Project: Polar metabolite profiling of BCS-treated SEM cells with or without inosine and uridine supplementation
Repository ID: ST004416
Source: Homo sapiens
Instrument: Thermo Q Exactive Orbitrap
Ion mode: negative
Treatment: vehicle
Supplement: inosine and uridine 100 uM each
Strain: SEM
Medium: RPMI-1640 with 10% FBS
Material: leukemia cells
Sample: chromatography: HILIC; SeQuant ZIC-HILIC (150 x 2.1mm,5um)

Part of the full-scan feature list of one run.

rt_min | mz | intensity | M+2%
12.16 | 261.025 | 3.9e5 | -
12.16 | 426.057 | 3.7e5 | -
12.16 | 197.916 | 3.6e5 | -
12.16 | 154.050 | 9.9e4 | -
12.16 | 516.965 | 9.0e4 | -
12.16 | 181.993 | 8.3e4 | -
12.16 | 407.083 | 5.7e4 | -
12.16 | 171.031 | 3.9e4 | -
12.18 | 341.073 | 2.7e5 | -
12.18 | 539.069 | 1.8e5 | -
12.18 | 528.959 | 6.5e4 | -
12.20 | 427.054 | 1.5e6 | -
12.20 | 512.955 | 2.2e5 | -
12.20 | 157.015 | 1.2e5 | -
12.20 | 137.037 | 9.7e4 | -
12.20 | 138.003 | 6.2e4 | -
12.20 | 497.078 | 5.1e4 | -
12.22 | 153.993 | 8.2e4 | -
12.22 | 138.966 | 5.3e4 | -
12.22 | 116.951 | 4.3e4 | -
12.22 | 119.036 | 3.6e4 | -
12.24 | 87.009 | 6.5e5 | -
12.24 | 158.995 | 1.5e5 | -
12.24 | 467.048 | 1.0e5 | -
12.24 | 474.897 | 9.0e4 | -
12.26 | 451.073 | 2.2e5 | -
12.26 | 437.057 | 6.7e4 | -
12.26 | 78.959 | 6.5e4 | -
12.26 | 131.000 | 5.4e4 | -
12.26 | 365.009 | 5.4e4 | -
12.26 | 212.003 | 5.1e4 | -
12.26 | 559.097 | 4.9e4 | -
12.26 | 403.052 | 4.3e4 | -
12.28 | 172.026 | 3.2e5 | -
12.28 | 538.086 | 6.1e4 | -
12.28 | 397.043 | 5.5e4 | -
12.28 | 130.016 | 5.4e4 | -
12.28 | 172.971 | 4.5e4 | -
12.28 | 419.046 | 4.5e4 | -
12.28 | 506.929 | 3.9e4 | -
